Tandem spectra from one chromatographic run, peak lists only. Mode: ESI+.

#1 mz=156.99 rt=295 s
53.940; 14
72.938; 24
73.938; 12
74.938; 311
78.997; 33
92.948; 108
97.008; 85
106.992; 203
110.072; 28
113.964; 28
114.966; 19
115.964; 999
116.962; 10
116.973; 29
125.003; 267
126.955; 28
129.070; 11
133.951; 12
133.975; 201
142.078; 15
156.991; 14

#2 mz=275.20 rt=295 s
55.055; 229
67.055; 277
69.070; 230
79.055; 231
81.070; 450
83.086; 139
91.055; 475
93.070; 335
95.086; 287
105.070; 908
107.086; 298
109.101; 150
117.070; 143
119.086; 796
121.101; 203
131.085; 279
133.101; 999
145.101; 304
147.117; 671
159.117; 214
161.132; 155
275.200; 818

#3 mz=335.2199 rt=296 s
81.070; 176
93.070; 73
95.086; 138
99.044; 87
105.070; 262
107.086; 72
119.086; 233
133.101; 78
139.111; 75
145.101; 71
147.117; 246
159.117; 80
165.091; 168
179.107; 79
187.148; 69
245.152; 87
257.189; 90
275.200; 140
294.243; 94
299.200; 152
317.211; 830
335.219; 999

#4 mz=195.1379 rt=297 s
55.055; 122
67.055; 475
69.071; 145
79.055; 310
81.034; 239
81.070; 999
83.050; 183
91.055; 224
93.070; 653
95.086; 472
97.065; 132
107.086; 269
117.070; 155
121.065; 125
121.101; 135
131.086; 145
133.101; 207
135.117; 506
149.133; 192
159.117; 195
177.127; 149
195.138; 171

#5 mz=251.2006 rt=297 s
55.055; 80
57.071; 72
67.055; 972
69.070; 141
79.055; 103
81.070; 999
83.050; 76
85.065; 52
93.070; 204
95.086; 720
107.086; 189
109.101; 416
119.086; 53
121.101; 221
123.117; 261
131.085; 69
135.117; 172
137.132; 74
149.096; 58
149.133; 82
159.117; 85
163.111; 81

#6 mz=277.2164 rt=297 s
55.055; 262
67.055; 475
69.070; 283
71.086; 212
79.055; 489
81.070; 610
83.086; 223
91.055; 227
93.070; 999
95.086; 500
105.070; 292
107.086; 670
109.101; 299
111.081; 210
119.086; 284
121.101; 493
133.101; 287
135.117; 453
147.117; 266
149.133; 290
161.132; 207
277.216; 341

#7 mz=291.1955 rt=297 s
57.034; 696
67.055; 389
71.086; 999
79.055; 309
81.070; 432
93.070; 406
95.086; 349
99.081; 841
105.070; 380
107.049; 301
107.086; 382
109.065; 381
117.070; 293
119.086; 354
131.086; 405
135.081; 493
145.101; 362
151.112; 333
175.112; 314
193.122; 373
217.159; 298
291.195; 465

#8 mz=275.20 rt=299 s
55.055; 200
64.078; 191
67.055; 269
69.070; 237
79.055; 228
81.070; 416
83.086; 182
91.055; 507
93.070; 341
95.086; 286
105.070; 824
107.086; 301
109.101; 165
119.086; 835
121.101; 203
131.086; 278
133.101; 999
145.101; 337
147.117; 747
159.117; 324
161.132; 261
275.200; 898

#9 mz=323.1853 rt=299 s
55.019; 152
81.070; 278
93.070; 170
95.086; 142
105.070; 179
119.086; 248
133.101; 147
135.080; 166
143.085; 201
159.117; 144
161.096; 426
173.133; 166
175.112; 238
175.148; 162
177.127; 484
179.107; 238
185.132; 185
189.127; 999
191.143; 196
203.143; 180
227.143; 152
245.153; 176

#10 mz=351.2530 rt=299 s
67.055; 404
79.055; 462
81.070; 699
91.055; 403
93.070; 789
95.086; 610
105.070; 504
107.086; 792
109.101; 326
119.086; 777
121.101; 644
131.085; 322
133.101; 845
135.117; 704
145.101; 412
147.117; 939
149.132; 455
159.117; 370
161.132; 817
171.117; 309
185.132; 295
259.205; 999

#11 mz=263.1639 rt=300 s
55.018; 341
81.070; 484
105.070; 432
107.085; 332
119.086; 424
133.101; 338
135.080; 290
143.085; 295
147.117; 311
157.101; 356
159.117; 373
161.096; 579
171.116; 365
173.132; 510
175.111; 540
179.106; 828
185.132; 482
189.127; 642
203.143; 556
227.142; 437
245.153; 901
263.164; 999

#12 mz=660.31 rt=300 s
119.085; 60
161.096; 99
173.132; 97
175.112; 69
177.127; 85
179.107; 95
189.127; 424
190.131; 71
191.142; 87
203.143; 83
215.104; 187
245.153; 144
263.164; 172
267.134; 61
285.145; 296
286.149; 73
327.156; 55
345.167; 999
346.170; 318
405.188; 616
406.191; 190
660.304; 59

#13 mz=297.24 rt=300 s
55.055; 392
57.071; 299
67.055; 750
69.070; 664
71.086; 181
79.055; 369
81.070; 999
83.086; 440
85.102; 322
93.070; 400
95.086; 891
97.065; 239
97.101; 626
107.086; 549
109.101; 646
113.096; 162
121.101; 390
123.117; 205
125.096; 383
133.101; 239
135.117; 451
166.131; 170

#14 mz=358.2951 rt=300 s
55.055; 37
56.050; 52
60.045; 999
67.055; 96
69.070; 77
74.061; 97
79.055; 50
80.050; 55
81.070; 128
83.086; 73
91.054; 39
93.070; 60
94.065; 61
95.086; 152
102.055; 261
107.086; 42
109.101; 75
119.086; 52
121.101; 49
133.101; 43
262.253; 147
280.263; 102

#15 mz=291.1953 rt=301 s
55.055; 397
67.055; 403
79.055; 500
81.070; 684
83.086; 284
91.055; 375
93.070; 384
95.086; 290
97.101; 393
105.070; 312
107.049; 416
107.086; 500
117.070; 359
119.086; 999
121.065; 395
131.086; 477
135.080; 628
145.101; 540
147.080; 847
149.096; 358
161.096; 280
273.185; 411

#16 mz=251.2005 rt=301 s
55.055; 71
67.055; 922
69.070; 86
79.055; 145
81.070; 999
85.065; 70
93.070; 290
95.086; 617
107.086; 266
109.101; 286
121.101; 349
123.117; 219
131.085; 98
133.101; 82
135.081; 69
135.117; 300
137.132; 108
145.101; 100
149.096; 106
149.132; 94
159.117; 81
163.112; 134

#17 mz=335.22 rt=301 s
55.055; 79
67.055; 129
69.034; 90
79.055; 104
81.070; 339
85.065; 260
91.054; 108
93.070; 130
95.085; 208
105.070; 263
107.086; 119
109.101; 82
119.085; 134
121.101; 86
131.085; 76
133.101; 377
135.081; 76
145.101; 89
147.117; 146
159.116; 90
177.127; 89
335.218; 999

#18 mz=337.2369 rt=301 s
63.970; 361
67.055; 658
69.070; 315
71.086; 301
81.070; 768
83.086; 633
93.070; 590
95.086; 584
99.081; 354
105.070; 306
107.086; 419
109.102; 382
111.081; 999
119.086; 305
121.101; 503
133.101; 540
139.112; 296
147.117; 654
149.133; 366
151.112; 338
165.127; 902
277.216; 894

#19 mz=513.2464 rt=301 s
81.070; 21
94.977; 18
95.086; 49
119.086; 999
120.089; 33
147.117; 29
157.101; 28
175.148; 95
188.807; 20
198.847; 21
215.105; 149
259.130; 49
264.903; 21
272.132; 20
277.105; 25
325.218; 20
377.189; 20

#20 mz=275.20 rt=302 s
55.055; 182
63.982; 184
67.055; 278
69.070; 209
79.055; 199
81.070; 312
91.055; 480
93.070; 255
95.086; 256
105.070; 802
107.086; 282
119.086; 715
121.101; 178
131.085; 224
133.101; 999
145.101; 253
147.117; 653
159.117; 248
161.132; 239
173.132; 187
215.141; 195
275.200; 755

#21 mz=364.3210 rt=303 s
57.071; 24
70.066; 19
71.086; 14
86.060; 34
88.076; 77
89.060; 15
91.055; 999
92.058; 25
102.092; 42
104.071; 14
118.087; 51
212.237; 21
242.248; 136
254.249; 28
256.263; 526
257.267; 35
272.258; 356
273.262; 27
364.321; 278

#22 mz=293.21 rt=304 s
55.055; 358
67.055; 478
69.071; 451
79.055; 400
81.070; 821
91.055; 329
93.070; 520
95.050; 670
95.086; 553
105.070; 278
107.086; 516
109.101; 357
119.086; 407
121.101; 287
133.101; 353
137.096; 267
145.101; 278
149.096; 275
151.111; 619
163.112; 297
275.201; 363
293.210; 999

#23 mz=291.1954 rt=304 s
55.055; 291
67.055; 384
79.055; 401
81.070; 636
91.055; 297
93.070; 410
95.086; 349
97.102; 287
105.070; 312
107.049; 459
107.086; 441
119.086; 498
121.065; 288
125.096; 274
131.086; 347
133.101; 319
135.080; 426
145.101; 341
147.080; 518
149.096; 275
161.096; 252
291.195; 999

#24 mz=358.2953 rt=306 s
56.050; 58
60.045; 999
67.055; 80
69.070; 77
74.061; 88
79.055; 41
80.050; 69
81.070; 135
83.086; 46
93.070; 57
94.066; 49
95.086; 131
97.102; 45
102.055; 247
107.086; 42
109.101; 60
119.086; 41
121.101; 49
133.101; 39
262.253; 135
280.264; 105
298.275; 39

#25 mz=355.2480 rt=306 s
55.055; 399
67.055; 830
69.070; 711
79.055; 493
81.070; 952
83.086; 403
91.054; 348
93.070; 859
95.086; 999
97.101; 313
107.086; 543
109.101; 774
111.081; 402
119.086; 532
121.101; 754
133.101; 348
135.117; 290
137.096; 883
147.117; 310
149.132; 310
177.127; 657
277.216; 460

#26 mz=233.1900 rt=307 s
57.071; 39
177.128; 6
217.159; 133
218.162; 14
233.190; 999

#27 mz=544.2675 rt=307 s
200.069; 17
240.099; 57
248.104; 51
310.141; 435
310.173; 18
311.144; 63
370.163; 274
371.165; 35
375.181; 75
378.168; 16
393.190; 155
394.195; 18
400.187; 21
401.194; 19
440.256; 17
451.211; 69
456.250; 20
466.234; 55
483.307; 13
484.246; 999
485.249; 172
544.267; 197

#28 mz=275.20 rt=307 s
55.055; 195
67.055; 247
69.070; 250
79.055; 214
81.070; 375
83.086; 157
91.055; 439
93.070; 362
95.086; 311
105.070; 678
107.086; 318
119.086; 639
121.101; 176
131.085; 278
133.101; 817
145.101; 302
147.117; 724
159.117; 293
161.132; 182
173.132; 159
257.190; 179
275.200; 999

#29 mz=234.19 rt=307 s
57.071; 177
93.070; 18
121.101; 15
161.096; 19
177.128; 18
217.158; 505
218.162; 147
234.193; 999

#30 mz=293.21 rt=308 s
67.055; 157
69.070; 195
79.055; 103
81.070; 233
91.054; 103
93.070; 180
95.050; 131
95.086; 221
105.070; 175
107.086; 189
109.101; 165
119.086; 149
121.101; 134
131.086; 139
133.101; 207
145.101; 134
147.117; 229
151.112; 363
159.117; 97
191.143; 89
275.200; 311
293.211; 999

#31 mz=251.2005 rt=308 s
55.055; 74
67.055; 894
69.070; 129
79.055; 123
81.070; 999
91.055; 65
93.070; 277
95.086; 679
107.086; 269
109.101; 262
119.085; 79
121.101; 332
123.117; 182
131.086; 99
133.101; 71
135.117; 293
137.132; 115
145.101; 132
149.096; 105
149.132; 85
159.117; 78
163.112; 145

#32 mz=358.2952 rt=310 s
55.055; 50
56.050; 63
57.071; 47
60.045; 999
67.055; 123
69.070; 93
74.061; 72
79.055; 51
81.070; 129
83.086; 75
93.070; 57
94.065; 55
95.086; 149
97.101; 46
102.055; 208
107.086; 56
109.102; 70
119.086; 53
121.101; 54
133.101; 50
262.253; 91
280.263; 144

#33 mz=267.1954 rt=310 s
55.055; 59
67.055; 73
69.070; 69
71.086; 999
79.055; 45
81.070; 103
83.086; 68
91.055; 48
93.070; 72
95.086; 82
99.081; 414
105.070; 47
107.049; 64
107.086; 41
109.101; 55
119.086; 51
121.101; 41
133.101; 106
135.080; 55
149.096; 112
151.112; 199
161.096; 41

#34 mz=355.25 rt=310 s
67.055; 671
69.070; 648
79.055; 301
81.070; 928
83.050; 288
83.086; 386
93.070; 725
95.086; 999
105.070; 263
107.086; 505
109.101; 571
111.081; 578
119.086; 466
121.102; 577
133.101; 557
135.117; 351
137.096; 625
139.112; 558
147.116; 434
149.132; 342
177.127; 261
308.898; 292

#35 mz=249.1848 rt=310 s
67.055; 73
69.070; 65
71.086; 999
79.055; 73
81.070; 119
91.055; 85
93.070; 99
95.086; 103
99.081; 613
105.070; 70
107.086; 65
109.101; 65
119.086; 87
121.101; 72
133.101; 133
135.081; 72
137.096; 75
147.117; 66
149.096; 94
151.112; 264
167.106; 84
249.185; 116

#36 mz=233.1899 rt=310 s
57.071; 42
81.070; 12
95.086; 6
105.070; 8
119.086; 8
121.101; 7
173.133; 10
217.159; 138
218.162; 13
233.190; 999

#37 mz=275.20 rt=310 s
55.055; 252
67.055; 290
69.071; 246
79.055; 282
81.070; 459
91.055; 479
93.070; 406
95.086; 349
105.070; 819
107.086; 409
109.101; 202
119.086; 752
121.101; 254
123.080; 162
131.085; 252
133.101; 913
135.117; 191
145.101; 365
147.117; 853
159.117; 289
161.133; 196
275.201; 999

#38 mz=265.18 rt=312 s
73.029; 999
81.070; 210
95.086; 222
105.070; 701
119.086; 697
131.085; 309
143.085; 195
145.101; 501
159.117; 523
163.112; 513
169.101; 177
171.117; 761
173.132; 605
175.148; 379
183.117; 259
187.148; 541
189.127; 292
193.159; 483
196.124; 212
207.138; 478
211.148; 223
229.159; 315

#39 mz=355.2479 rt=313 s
55.055; 333
67.055; 773
69.071; 663
79.055; 439
81.070; 731
83.086; 325
91.055; 298
93.070; 825
95.086; 999
97.101; 260
105.070; 200
107.086; 435
109.102; 774
119.086; 587
121.101; 730
133.101; 352
135.117; 330
137.096; 916
139.112; 366
147.117; 267
149.132; 213
277.217; 357

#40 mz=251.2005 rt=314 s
55.055; 81
64.047; 89
67.055; 834
69.071; 127
79.055; 183
81.070; 999
83.086; 115
93.070; 323
95.086; 836
97.065; 125
107.086; 268
109.101; 338
119.086; 99
121.101; 423
123.117; 160
133.101; 182
135.117; 274
137.132; 82
145.101; 101
149.132; 94
163.112; 106
233.154; 87

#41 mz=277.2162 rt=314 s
55.055; 184
57.070; 129
67.055; 342
69.070; 274
79.055; 554
81.070; 496
83.086; 166
91.054; 123
93.070; 999
95.086; 479
97.101; 88
105.070; 161
107.086; 687
109.101; 195
119.086; 198
121.101; 675
133.101; 210
135.117; 745
147.117; 167
149.132; 340
161.132; 135
277.216; 327

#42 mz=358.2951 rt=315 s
55.055; 31
56.050; 39
57.071; 37
60.045; 999
67.055; 101
69.070; 72
79.055; 59
81.070; 156
83.086; 68
93.070; 91
95.086; 139
97.101; 33
102.055; 42
107.086; 65
109.101; 67
119.086; 45
121.101; 39
133.101; 42
250.253; 46
262.253; 68
280.263; 151
298.275; 44

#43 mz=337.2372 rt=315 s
55.055; 465
67.055; 658
69.070; 548
79.055; 571
81.070; 742
83.086; 250
91.055; 287
93.070; 999
95.086; 767
97.102; 303
105.070; 252
107.086; 587
109.101; 591
119.086; 377
121.101; 593
133.101; 289
135.117; 439
137.096; 441
139.111; 285
147.117; 287
149.132; 248
277.217; 360

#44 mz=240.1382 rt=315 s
69.071; 76
91.055; 773
95.086; 557
105.070; 178
106.065; 662
120.081; 75
122.097; 79
141.070; 143
149.083; 440
153.070; 116
155.085; 338
159.117; 118
167.085; 82
169.101; 106
180.093; 133
195.117; 910
196.120; 89
197.132; 495
212.143; 999
213.147; 107
223.112; 191
240.138; 893

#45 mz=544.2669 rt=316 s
95.086; 26
105.071; 20
186.052; 442
240.100; 112
262.121; 31
277.107; 83
350.173; 67
364.186; 48
375.180; 404
376.184; 68
393.190; 97
422.245; 20
440.252; 23
456.251; 109
457.259; 21
466.235; 428
467.236; 75
484.245; 999
484.307; 38
485.248; 174
526.252; 25
544.265; 202

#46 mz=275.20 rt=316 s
55.055; 245
67.055; 273
69.070; 260
79.055; 241
81.070; 373
83.086; 188
91.055; 492
93.070; 297
95.086; 385
105.070; 886
107.086; 311
109.101; 199
119.086; 871
121.101; 191
131.085; 291
133.101; 999
135.116; 170
145.101; 406
147.117; 860
159.117; 321
161.133; 277
275.200; 844

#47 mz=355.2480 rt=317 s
55.055; 225
67.055; 651
69.070; 460
79.055; 278
81.070; 999
93.070; 496
95.086; 804
97.102; 248
107.086; 396
109.101; 500
119.086; 397
121.101; 713
123.081; 236
123.117; 279
133.101; 214
135.117; 365
137.096; 694
139.112; 677
149.132; 248
157.122; 260
181.122; 236
277.216; 325

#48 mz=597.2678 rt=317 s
92.995; 25
215.104; 55
277.104; 11
283.130; 111
285.146; 102
327.156; 201
328.159; 26
329.136; 18
343.151; 999
344.157; 168
361.161; 56
399.177; 24
417.188; 143
418.192; 19
597.266; 121

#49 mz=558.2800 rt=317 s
85.029; 32
131.086; 25
147.117; 28
149.132; 20
159.080; 63
161.096; 30
173.132; 24
175.112; 29
177.127; 22
187.075; 19
189.127; 17
191.143; 19
201.127; 20
203.107; 71
204.110; 15
205.122; 999
206.126; 236
219.138; 175
220.141; 49
247.133; 19
275.128; 32
381.206; 17

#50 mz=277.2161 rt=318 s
55.055; 122
67.055; 270
69.071; 190
79.055; 583
81.070; 335
83.086; 89
91.055; 97
93.070; 999
95.086; 289
97.102; 61
105.070; 95
107.086; 659
109.101; 150
119.086; 134
121.101; 666
133.101; 150
135.117; 647
147.117; 108
149.133; 301
161.132; 52
163.149; 66
277.216; 124

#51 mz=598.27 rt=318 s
92.995; 28
173.132; 19
215.104; 63
283.130; 107
284.134; 37
285.145; 114
286.148; 35
327.156; 230
328.160; 70
329.135; 31
329.171; 13
343.151; 999
344.155; 390
345.161; 48
361.162; 44
399.178; 24
417.188; 145
418.191; 49
598.271; 74

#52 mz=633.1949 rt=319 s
77.907; 6
107.085; 7
114.091; 8
133.009; 6
167.073; 6
169.117; 6
186.220; 6
463.101; 132
464.109; 13
549.052; 7
568.004; 7
633.195; 999

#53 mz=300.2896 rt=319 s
57.071; 210
58.066; 384
67.055; 13
69.070; 33
71.086; 109
79.055; 10
81.070; 16
85.102; 64
93.070; 35
95.086; 35
104.071; 659
105.070; 10
107.086; 32
109.101; 16
119.086; 10
121.101; 15
135.117; 9
145.101; 10
173.133; 15
264.267; 8
282.279; 24
300.290; 999

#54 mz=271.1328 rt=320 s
67.054; 24
95.085; 16
109.102; 37
223.075; 18
224.083; 29
225.091; 53
239.106; 39
240.114; 999
241.086; 21
241.118; 100
254.111; 27
256.109; 330
257.112; 34
271.133; 245

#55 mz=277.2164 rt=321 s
55.055; 129
67.055; 233
69.070; 184
79.055; 533
81.070; 344
83.086; 118
91.055; 86
93.070; 999
95.086; 272
97.101; 53
105.070; 122
107.086; 662
109.101; 161
119.085; 121
121.101; 652
133.101; 126
135.117; 616
147.116; 92
149.132; 250
161.132; 81
163.148; 62
277.217; 107

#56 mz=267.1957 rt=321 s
55.055; 127
57.071; 107
67.055; 219
69.070; 437
71.086; 81
79.055; 274
81.070; 271
91.055; 339
93.070; 217
95.086; 209
105.070; 233
107.086; 171
109.101; 167
119.086; 999
120.089; 77
121.101; 171
133.101; 855
137.096; 175
147.117; 293
161.133; 121
165.091; 93
203.179; 371

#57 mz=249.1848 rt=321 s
67.055; 164
69.070; 125
79.055; 116
81.070; 180
91.055; 261
93.070; 158
95.086; 150
105.070; 164
107.086; 105
109.101; 146
119.086; 999
121.101; 147
133.101; 757
137.096; 206
147.080; 125
147.117; 334
161.132; 129
165.091; 209
189.127; 198
203.179; 884
204.183; 85
249.185; 95

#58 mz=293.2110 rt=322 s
55.055; 110
67.055; 119
71.086; 100
79.055; 89
81.070; 151
83.086; 91
93.070; 130
95.050; 540
95.086; 154
105.070; 85
107.086; 113
109.101; 86
119.086; 98
121.101; 82
123.081; 83
145.101; 81
149.096; 137
151.112; 630
163.112; 183
177.127; 97
223.133; 89
293.211; 999

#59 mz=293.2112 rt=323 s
55.019; 51
55.055; 87
67.055; 91
69.071; 69
71.086; 56
79.055; 75
81.070; 111
83.086; 68
93.070; 94
95.050; 331
95.086; 108
105.070; 51
107.086; 80
109.101; 57
111.081; 54
119.086; 56
121.101; 53
133.101; 52
149.096; 76
151.112; 188
163.112; 104
293.211; 999

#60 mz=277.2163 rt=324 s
55.055; 156
67.055; 255
69.071; 150
79.055; 512
81.070; 385
83.086; 127
91.055; 117
93.070; 999
95.086; 338
97.102; 79
105.070; 155
107.086; 592
109.102; 157
119.086; 162
121.101; 589
133.102; 166
135.117; 545
147.117; 129
149.133; 273
161.133; 86
163.149; 61
277.216; 220

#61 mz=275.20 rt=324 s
55.055; 173
67.055; 221
69.071; 185
79.055; 167
81.070; 312
83.086; 177
91.055; 453
93.070; 252
95.086; 282
105.070; 779
107.086; 221
109.101; 128
119.086; 565
121.101; 167
131.086; 266
133.101; 999
145.101; 274
147.117; 609
159.117; 199
161.132; 176
173.133; 119
275.201; 954

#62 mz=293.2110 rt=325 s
55.055; 475
67.055; 586
69.070; 370
79.055; 485
81.070; 799
83.086; 324
91.055; 329
93.070; 548
95.050; 473
95.086; 595
97.102; 341
105.070; 431
107.086; 882
119.086; 476
121.101; 365
131.086; 332
133.101; 445
137.096; 336
147.117; 322
149.096; 359
275.200; 544
293.211; 999

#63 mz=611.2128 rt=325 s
81.070; 163
119.049; 133
137.060; 117
179.070; 286
271.023; 170
363.085; 440
381.097; 999
423.107; 911
424.110; 148
441.118; 548
445.166; 220
455.148; 269
459.106; 114
473.161; 648
477.118; 237
487.177; 132
491.172; 289
505.186; 130
515.170; 495
533.181; 764
534.184; 119
551.189; 138

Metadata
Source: Euphorbiaceae
Acquired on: Q-Exactive Plus
Preparation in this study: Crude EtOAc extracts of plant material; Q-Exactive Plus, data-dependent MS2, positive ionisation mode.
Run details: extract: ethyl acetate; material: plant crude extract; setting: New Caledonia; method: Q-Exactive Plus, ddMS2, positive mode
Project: New Caledonian Euphorbiaceae part1
Accession: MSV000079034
